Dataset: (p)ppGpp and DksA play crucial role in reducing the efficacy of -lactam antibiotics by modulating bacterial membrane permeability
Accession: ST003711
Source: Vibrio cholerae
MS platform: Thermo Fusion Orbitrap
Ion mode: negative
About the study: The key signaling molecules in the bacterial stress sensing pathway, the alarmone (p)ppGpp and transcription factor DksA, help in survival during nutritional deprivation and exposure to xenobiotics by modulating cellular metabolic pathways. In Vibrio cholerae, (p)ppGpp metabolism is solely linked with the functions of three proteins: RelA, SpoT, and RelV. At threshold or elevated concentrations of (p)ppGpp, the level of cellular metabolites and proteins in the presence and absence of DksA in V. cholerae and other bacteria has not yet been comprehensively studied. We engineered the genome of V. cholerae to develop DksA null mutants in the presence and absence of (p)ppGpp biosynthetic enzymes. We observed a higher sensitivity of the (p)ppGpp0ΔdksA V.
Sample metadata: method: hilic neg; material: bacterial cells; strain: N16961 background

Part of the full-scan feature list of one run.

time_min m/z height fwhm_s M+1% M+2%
2.18 500.322 3.7e4 28 - -
2.18 835.510 3.5e4 27 - -
2.18 678.331 3.3e4 30 - -
2.18 365.247 3.0e4 18 - -
2.18 837.757 3.0e4 20 66 -
2.18 802.006 2.8e4 25 - -
2.18 978.018 2.8e4 28 - -
2.18 872.011 2.6e4 30 - -
2.18 692.004 2.2e4 27 - -
2.18 931.761 2.1e4 21 - -
2.18 515.327 2.1e4 23 - -
2.18 871.345 2.1e4 30 - -
2.18 983.343 2.1e4 23 - -
2.18 892.008 1.9e4 18 73 -
2.18 393.278 1.9e4 27 - -
2.18 657.335 1.9e4 32 - -
2.18 945.344 1.8e4 27 - -
2.18 190.037 1.8e4 27 - -
2.18 834.511 1.6e4 16 - -
2.18 604.998 1.6e4 21 - -
2.18 446.653 1.5e4 25 - -
2.18 876.004 1.5e4 28 - -
2.18 945.760 1.4e4 30 76 56
2.18 917.512 1.4e4 28 79 -
2.18 728.671 1.4e4 28 - -
2.18 426.323 1.4e4 21 - -
2.18 878.259 1.3e4 25 88 -
2.18 624.662 1.1e4 21 - -
2.18 817.676 1.1e4 20 - -
2.18 929.765 1.1e4 23 136 -
2.18 949.744 1.1e4 34 - -
2.18 833.347 9.6e3 21 - -
2.21 498.991 6.1e4 27 - -
2.21 498.325 5.8e4 28 - -
2.21 499.657 5.5e4 27 - -
2.21 981.346 5.4e4 21 - -
2.21 424.247 4.5e4 20 - -
2.21 515.993 4.5e4 25 47 75
2.21 783.672 3.8e4 27 - -
2.21 783.006 3.7e4 28 - -
2.21 766.670 3.2e4 28 - -
2.21 265.148 3.0e4 18 - -
2.21 730.003 2.9e4 28 40 90
2.21 408.988 2.9e4 27 53 -
2.21 500.988 2.8e4 23 - -
2.21 246.982 2.8e4 27 - -
2.21 977.351 2.7e4 27 - -
2.21 874.007 2.7e4 28 - -
2.21 802.671 2.5e4 21 - -
2.21 435.489 2.2e4 27 - -
2.21 661.329 2.2e4 25 - -
2.21 927.012 2.1e4 27 - -
2.21 438.485 1.7e4 27 - -
2.21 353.987 1.7e4 23 - -
2.21 501.653 1.6e4 30 - -
2.21 800.008 1.5e4 27 - -
2.21 505.967 1.5e4 37 - -
2.21 819.008 1.5e4 25 - -
2.21 220.938 1.5e4 32 - -
2.21 843.738 1.5e4 34 - -
2.21 732.666 1.5e4 28 - -
2.21 928.342 1.4e4 34 - -
2.21 483.320 1.4e4 27 - -
2.21 876.761 1.3e4 25 90 -
2.21 518.656 1.3e4 28 - -
2.21 492.487 1.2e4 25 - -
2.21 643.661 1.2e4 25 - -
2.21 391.653 1.0e4 11 - -
2.21 691.339 9.8e3 27 - -
2.21 841.242 9.2e3 39 - -
2.21 905.758 8.7e3 18 - -
2.24 836.509 6.1e4 27 149 -
2.24 74.940 5.9e4 28 - -
2.24 330.481 5.5e4 27 - -
2.24 693.336 5.4e4 27 29 -
2.24 108.920 5.1e4 30 - -
2.24 354.986 4.7e4 27 - -
2.24 96.987 4.4e4 23 - -
2.24 407.989 4.3e4 27 - -
2.24 127.943 4.3e4 28 - -
2.24 784.338 4.3e4 25 - -
2.24 127.016 3.8e4 7 - -
2.24 766.004 3.5e4 27 - -
2.24 250.977 3.3e4 27 - -
2.24 873.342 3.0e4 30 - -
2.24 676.334 2.9e4 28 - -
2.24 327.486 2.8e4 25 - -
2.24 874.674 2.8e4 21 - -
2.24 730.669 2.7e4 27 - -
2.24 640.998 2.6e4 20 - -
2.24 551.328 2.5e4 25 - -
2.24 444.656 2.4e4 27 - -
2.24 697.996 2.4e4 30 - -
2.24 199.970 2.4e4 27 - -
2.24 490.490 2.3e4 27 - -
2.24 781.675 2.1e4 25 - -
2.24 587.995 2.1e4 25 - -
2.24 768.001 2.0e4 30 - -
2.24 800.674 2.0e4 28 - -
2.24 890.011 2.0e4 23 - -
2.24 944.262 1.9e4 18 83 -
2.24 875.339 1.9e4 30 - -
2.24 842.001 1.9e4 30 - -
2.24 764.007 1.8e4 23 - -
2.24 332.479 1.8e4 21 - -
2.24 426.988 1.8e4 27 - -
2.24 820.339 1.8e4 25 - -
2.24 305.977 1.7e4 27 - -
2.24 587.329 1.7e4 23 - -
2.24 944.678 1.5e4 27 - -
2.24 656.670 1.4e4 23 - -
2.24 943.348 1.3e4 28 - -
2.24 679.662 1.3e4 25 - -
2.24 443.990 1.3e4 30 - -
2.24 804.668 1.3e4 16 - -
2.24 588.661 1.2e4 30 - -
2.24 289.194 1.1e4 21 - -
2.24 252.974 1.0e4 16 - -
2.24 680.328 9.6e3 20 - -
2.24 879.756 8.2e3 11 - -
2.27 356.983 5.1e4 27 - -
2.27 978.683 4.9e4 27 - -
2.27 303.980 4.8e4 27 - -
2.27 946.010 4.8e4 28 69 -
2.27 980.014 4.7e4 28 27 75
2.27 460.993 4.7e4 28 - -
2.27 106.923 4.5e4 30 - -
2.27 839.504 3.8e4 28 64 -
2.27 692.670 3.5e4 27 39 -
2.27 659.332 3.4e4 25 - -
2.27 677.665 3.3e4 27 - -
2.27 785.669 3.3e4 20 - -
2.27 659.998 3.2e4 30 - -
2.27 840.669 3.2e4 28 - -
2.27 676.999 3.2e4 28 - -
2.27 461.991 2.9e4 25 - -
2.27 834.678 2.9e4 28 139 -
2.27 496.994 2.8e4 27 - -
2.27 218.941 2.7e4 30 - -
2.27 481.989 2.5e4 28 - -
2.27 838.256 2.5e4 21 80 -
2.27 517.324 2.4e4 28 - -
2.27 479.992 2.4e4 28 - -
2.27 187.098 2.4e4 27 - -
2.27 299.986 2.3e4 25 - -
2.27 482.654 2.3e4 25 - -
2.27 837.674 2.3e4 21 - -
2.27 382.486 2.2e4 28 - -
2.27 801.340 2.2e4 30 - -
2.27 445.988 2.1e4 25 - -
2.27 786.334 2.0e4 27 - -
2.27 410.222 2.0e4 32 - -
2.27 427.654 2.0e4 21 - -
2.27 488.493 2.0e4 25 - -
2.27 698.662 1.9e4 23 - -
2.27 357.982 1.8e4 27 - -
2.27 449.174 1.7e4 46 - -
2.27 927.677 1.7e4 30 - -
2.27 606.994 1.7e4 27 - -
2.27 146.967 1.6e4 27 - -
2.27 276.480 1.6e4 27 - -
2.27 932.261 1.6e4 18 - -
2.27 465.985 1.6e4 28 - -
2.27 702.975 1.5e4 37 - -
2.27 695.000 1.5e4 25 - -
2.27 129.014 1.5e4 12 - -
2.27 747.670 1.4e4 21 - -
2.27 836.343 1.4e4 32 - -
2.27 589.327 1.3e4 30 - -
2.27 821.670 1.2e4 21 - -
2.27 941.516 1.2e4 21 - -
2.27 948.746 1.2e4 16 - -
2.27 733.331 1.1e4 21 - -
2.27 596.496 1.1e4 28 - -
2.27 976.687 1.1e4 18 - -
2.27 352.989 1.1e4 23 - -
2.27 291.210 1.1e4 16 - -
2.27 519.321 1.0e4 16 - -
2.30 102.019 4.4e4 21 - -
2.30 129.019 4.3e4 11 - -
2.30 158.082 2.8e4 21 - -
2.30 173.082 2.8e4 18 - -
2.30 159.066 2.4e4 16 - -
2.30 844.983 2.3e4 39 - -
2.30 112.999 1.6e4 16 - -
2.30 133.014 1.1e4 20 - -
2.30 138.056 1.1e4 11 - -
2.30 422.232 8.9e3 11 - -
2.30 143.035 8.7e3 30 - -
2.33 128.035 4.9e4 23 - -
2.33 112.985 4.7e4 27 - -
2.33 73.029 3.8e4 16 - -
2.33 98.025 3.4e4 69 - -
2.33 144.030 2.5e4 9 - -
2.33 144.066 2.2e4 18 - -
2.33 846.314 1.5e4 39 - -
2.33 188.056 1.3e4 7 - -
2.33 130.957 9.4e3 12 - -
2.36 115.040 5.3e4 21 - -
2.36 220.971 5.1e4 7 - -
2.36 143.071 4.3e4 34 - -
2.36 142.051 3.8e4 18 - -
2.36 171.103 3.7e4 142 - -
2.36 88.004 3.7e4 16 - -
2.36 286.072 3.0e4 14 - -
2.36 112.040 2.5e4 9 - -
2.36 166.835 2.1e4 5 - -
2.36 265.133 1.8e4 7 - -
2.36 145.087 1.6e4 50 - -
2.36 131.071 1.5e4 25 - -
2.36 225.186 1.5e4 80 - -
2.36 185.118 1.4e4 30 - -
2.36 83.014 1.3e4 7 - -
2.36 159.103 8.4e3 35 - -
2.36 262.039 8.2e3 9 - -
2.36 171.077 7.5e3 25 - -
2.36 325.092 7.5e3 32 - -
2.38 260.761 5.9e4 28 - -
2.38 170.024 5.7e4 16 - -
2.38 330.700 5.1e4 28 - -
2.38 115.004 4.6e4 27 - -
2.38 294.068 3.5e4 9 - -
2.38 406.630 3.0e4 21 - -
2.38 336.691 2.8e4 28 - -
2.38 408.627 2.7e4 19 - -
2.38 166.860 2.6e4 9 - -
2.38 186.828 2.3e4 9 - -
2.38 168.858 2.2e4 11 - -
2.38 484.557 2.2e4 11 - -
2.38 172.021 2.1e4 12 - -
2.38 256.094 1.7e4 7 - -
2.38 434.004 1.6e4 28 - -
2.38 556.492 1.6e4 12 - -
2.38 404.632 1.5e4 9 - -
2.38 262.759 1.5e4 34 - -
2.38 244.788 1.5e4 34 - -
2.38 554.495 1.3e4 14 - -
2.38 320.717 1.3e4 16 - -
2.38 158.847 1.0e4 16 - -
2.38 630.425 9.1e3 11 - -
2.38 338.689 8.4e3 11 - -
2.38 172.098 7.3e3 12 - -
2.38 127.076 7.2e3 11 - -
2.38 171.043 6.6e3 9 - -
2.38 632.422 6.4e3 12 - -
2.41 164.836 5.6e4 16 - -
2.41 132.900 4.2e4 18 - -
2.41 137.892 3.3e4 35 - -
2.41 316.723 3.1e4 28 - -
2.41 360.998 2.9e4 27 - -
2.41 122.008 2.7e4 7 - -
2.41 318.720 2.7e4 27 - -
2.41 242.790 2.3e4 27 - -
2.41 314.726 1.9e4 27 - -
2.41 240.793 1.4e4 27 - -
2.41 244.940 1.4e4 7 - -
2.41 392.653 1.3e4 18 - -
2.41 436.001 1.2e4 27 - -
2.41 201.113 9.5e3 9 - -
2.41 310.116 9.1e3 7 - -
2.41 308.062 6.5e3 11 - -
2.41 300.749 6.2e3 30 - -
2.41 279.092 6.2e3 9 - -
2.41 82.954 6.0e3 7 - -
2.44 123.022 4.2e4 7 - -
2.44 282.866 4.1e4 7 - -
2.44 257.114 3.9e4 11 - -
2.44 322.867 3.7e4 23 - -
2.44 197.954 3.7e4 7 - -
2.44 80.965 3.7e4 7 - -
2.44 284.863 3.7e4 7 - -
2.44 118.918 3.3e4 39 - -
2.44 205.986 3.2e4 7 - -
2.44 282.033 2.5e4 25 - -
2.44 132.868 2.4e4 41 - -
2.44 179.983 2.3e4 7 - -
2.44 322.989 2.3e4 25 - -
2.44 473.218 2.2e4 9 - -
2.44 221.950 2.0e4 5 - -
2.44 286.891 2.0e4 23 - -
2.44 135.971 1.6e4 94 - -
2.44 136.893 1.5e4 18 - -
2.44 282.047 1.3e4 23 - -
2.44 134.865 1.3e4 37 - -
2.44 390.655 1.2e4 19 - -
2.44 377.120 1.1e4 12 - -
2.44 160.844 1.1e4 14 - -
2.44 135.044 9.7e3 19 - -
2.44 94.030 9.4e3 7 - -
2.44 138.890 9.4e3 18 - -
2.44 324.865 9.1e3 16 - -
2.44 192.959 7.6e3 12 - -
2.44 280.978 7.4e3 19 - -
2.44 666.880 7.1e3 19 - -
2.44 186.077 5.9e3 14 - -
2.44 396.800 5.1e3 12 - -
2.47 296.019 3.1e4 7 - -
2.47 231.045 2.7e4 14 - -
2.47 181.027 2.5e4 9 - -
2.47 278.995 1.2e4 18 - -
2.47 394.803 8.9e3 19 - -
2.47 145.029 8.5e3 9 - -
2.47 183.024 7.5e3 7 - -
2.47 530.842 6.6e3 18 - -
2.50 389.121 5.7e4 7 - -
2.50 218.983 4.3e4 7 - -
2.50 300.193 3.7e4 9 - -
2.50 135.050 3.3e4 25 - -
2.50 161.045 2.8e4 28 - -
2.50 243.028 1.8e4 11 - -
2.50 99.045 1.6e4 12 - -
2.50 220.980 1.2e4 9 - -
2.50 279.099 1.2e4 27 - -
2.50 234.976 1.1e4 34 - -
2.50 83.050 1.1e4 11 - -
2.50 184.062 9.4e3 9 - -
2.50 201.802 9.3e3 34 - -
2.50 232.976 9.1e3 34 - -
2.50 243.111 7.5e3 21 - -
2.50 135.016 7.0e3 14 - -
2.50 156.866 5.2e3 11 - -
2.53 195.811 6.1e4 35 - -
2.53 228.943 3.9e4 5 - -
2.53 217.003 3.3e4 35 - -
2.53 290.065 1.6e4 7 - -
2.53 124.040 8.0e3 32 - -
2.53 340.224 6.6e3 14 - -
2.53 726.629 6.6e3 11 - -
2.53 820.836 6.2e3 11 - -
2.53 82.030 5.9e3 23 - -
2.53 112.016 5.8e3 9 - -
2.53 724.632 5.7e3 19 - -
2.53 236.972 5.5e3 9 - -
2.56 245.066 5.7e4 23 - -
2.56 233.008 2.9e4 19 - -
2.56 213.889 2.3e4 11 - -
2.56 221.067 2.1e4 23 - -
2.56 215.886 1.9e4 9 - -
2.56 325.065 1.2e4 19 - -
2.56 232.119 7.0e3 7 - -
2.56 283.900 7.0e3 23 - -
2.56 356.966 5.7e3 19 - -
2.59 200.056 6.0e4 16 11 -
2.59 189.034 5.9e4 7 - -
2.59 263.019 4.2e4 7 - -
2.59 356.121 3.8e4 9 - -
2.59 187.001 3.2e4 7 - -
2.59 103.040 3.0e4 9 - -
2.59 217.012 2.8e4 7 - -
2.59 243.968 2.7e4 7 - -
2.59 164.954 2.2e4 9 - -
2.59 371.050 2.0e4 7 - -
2.59 172.986 1.8e4 9 - -
2.59 125.001 1.7e4 7 - -
2.59 281.088 1.5e4 23 - -
2.59 155.046 1.3e4 9 - -
2.59 225.063 1.3e4 7 - -
2.59 336.952 1.3e4 9 - -
2.59 380.104 1.2e4 21 - -
2.59 428.901 1.1e4 23 - -
2.59 201.026 9.1e3 35 - -
2.59 650.699 9.0e3 21 - -
2.59 243.107 7.3e3 18 - -
2.59 147.030 7.3e3 30 - -
2.62 341.039 6.0e4 19 14 7
2.62 136.028 5.7e4 23 - -
2.62 354.969 2.7e4 23 - -
2.62 227.104 1.8e4 7 - -
2.62 140.035 1.4e4 27 - -
2.62 135.012 1.1e4 23 - -
2.62 243.016 9.6e3 19 - -
2.62 267.072 9.5e3 25 - -
2.62 403.904 6.6e3 12 - -
2.62 394.922 6.2e3 18 - -
2.62 568.165 5.7e3 7 - -
2.65 330.204 5.9e4 14 18 -
2.65 325.079 5.8e4 7 - -
2.65 110.025 4.1e4 27 - -
2.65 352.972 3.7e4 25 - -
2.65 244.060 3.5e4 23 - -
2.65 417.057 2.0e4 16 - -
2.65 286.068 1.9e4 19 - -
2.65 171.947 1.4e4 18 - -
2.65 502.834 9.4e3 19 - -
2.65 327.108 9.0e3 27 - -
2.65 217.034 7.8e3 18 - -
2.65 301.021 7.7e3 16 - -
2.65 240.064 6.1e3 27 - -
2.65 278.990 5.7e3 21 - -
2.65 356.829 5.2e3 18 - -
2.68 230.104 6.0e4 9 - -
2.68 92.025 5.6e4 23 - -
2.68 152.035 4.1e4 71 - -
2.68 218.993 2.7e4 18 - -
2.68 309.026 2.6e4 16 - -
2.68 318.992 2.5e4 19 - -
2.68 324.986 2.3e4 25 - -
2.68 487.132 1.8e4 16 - -
2.68 192.990 1.8e4 21 - -
2.68 153.030 1.1e4 27 - -
